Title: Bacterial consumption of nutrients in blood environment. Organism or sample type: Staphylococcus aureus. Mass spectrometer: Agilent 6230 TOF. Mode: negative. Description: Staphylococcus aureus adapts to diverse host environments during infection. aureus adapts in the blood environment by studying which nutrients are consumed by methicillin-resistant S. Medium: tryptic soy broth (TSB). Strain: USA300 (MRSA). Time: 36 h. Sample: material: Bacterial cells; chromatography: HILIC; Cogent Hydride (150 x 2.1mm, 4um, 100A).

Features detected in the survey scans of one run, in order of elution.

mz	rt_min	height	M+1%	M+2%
154.886	20.18	9.7e3	-	-
357.009	20.20	7.8e3	-	-
241.826	20.20	6.2e3	-	-
111.866	20.28	1.1e4	-	-
240.956	20.28	6.0e3	-	-
1037.999	20.43	8.8e3	-	-
111.860	20.48	1.1e4	-	-
239.830	20.51	5.9e3	-	-
212.843	20.51	5.9e3	-	-
90.131	20.60	1.3e4	-	-
240.948	20.68	6.7e3	-	-
1035.803	20.68	6.6e3	-	-
209.933	20.71	1.4e4	-	-
222.875	20.71	7.3e3	-	-
209.972	20.80	2.4e4	-	-
90.129	20.80	1.3e4	-	-
1022.791	20.81	7.0e3	-	-
212.841	20.81	6.6e3	-	-
237.953	20.85	8.9e3	-	-
357.006	20.85	8.8e3	-	-
209.968	20.93	2.5e4	-	-
235.032	20.96	6.1e3	-	-
192.940	21.00	8.4e3	-	-
241.826	21.00	6.9e3	-	-
239.831	21.06	6.1e3	-	-
211.931	21.10	6.3e3	-	-
90.134	21.11	1.2e4	-	-
246.926	21.11	6.6e3	-	-
240.951	21.16	7.1e3	-	-
209.934	21.21	1.5e4	-	-
222.874	21.28	7.0e3	-	-
212.843	21.28	6.1e3	-	-
1022.785	21.30	7.1e3	-	-
154.887	21.31	1.0e4	-	-
209.966	21.38	2.3e4	-	-
212.841	21.40	6.5e3	-	-
1037.997	21.41	8.0e3	-	-
111.859	21.50	1.0e4	-	-
111.864	21.51	1.1e4	-	-
209.971	21.53	2.3e4	-	-
209.933	21.55	1.4e4	-	-
240.953	21.60	6.8e3	-	-
298.890	21.66	6.0e3	-	-
209.967	21.68	2.4e4	-	-
296.904	21.78	8.5e3	-	-
90.133	21.81	1.3e4	-	-
1021.614	21.83	9.8e3	-	-
296.903	21.91	8.1e3	-	-
154.971	21.95	6.1e3	-	-
90.126	22.00	1.3e4	-	-
246.926	22.06	6.3e3	-	-
296.906	22.10	7.8e3	-	-
237.954	22.13	7.8e3	-	-
1022.790	22.18	7.1e3	-	-
1021.621	22.20	9.8e3	-	-
192.943	22.26	7.1e3	-	-
240.953	22.31	6.4e3	-	-
90.134	22.33	1.3e4	-	-
298.895	22.33	6.3e3	-	-
1038.006	22.40	8.2e3	-	-
154.971	22.40	7.4e3	-	-
235.032	22.40	6.8e3	-	-
111.864	22.43	1.1e4	-	-
154.886	22.43	9.6e3	-	-
1022.793	22.45	7.8e3	-	-
296.904	22.46	8.1e3	-	-
222.873	22.48	6.5e3	-	-
211.931	22.51	8.4e3	-	-
348.925	22.55	6.1e3	-	-
1037.997	22.66	8.1e3	-	-
366.919	22.71	5.8e3	-	-
296.905	22.81	8.6e3	-	-
1037.998	22.86	7.7e3	-	-
239.831	22.86	5.9e3	-	-
171.830	22.90	5.8e3	-	-
154.886	22.91	1.0e4	-	-
289.946	22.91	6.0e3	-	-
1035.715	22.98	6.3e3	-	-
91.575	23.08	6.8e3	-	-
1038.000	23.11	8.5e3	-	-
90.132	23.18	1.3e4	-	-
211.935	23.20	7.0e3	-	-
296.904	23.25	8.6e3	-	-
1022.793	23.25	8.0e3	-	-
366.920	23.26	5.8e3	-	-
239.831	23.41	5.9e3	-	-
1021.638	23.45	9.3e3	-	-
90.131	23.63	1.3e4	-	-
1022.789	23.70	7.5e3	-	-
111.866	23.73	1.0e4	-	-
366.918	23.73	6.2e3	-	-
154.888	23.78	9.0e3	-	-
1038.000	23.80	7.8e3	-	-
170.865	23.85	1.2e4	-	-
1021.630	23.85	9.8e3	-	-
164.915	23.85	6.7e3	-	-
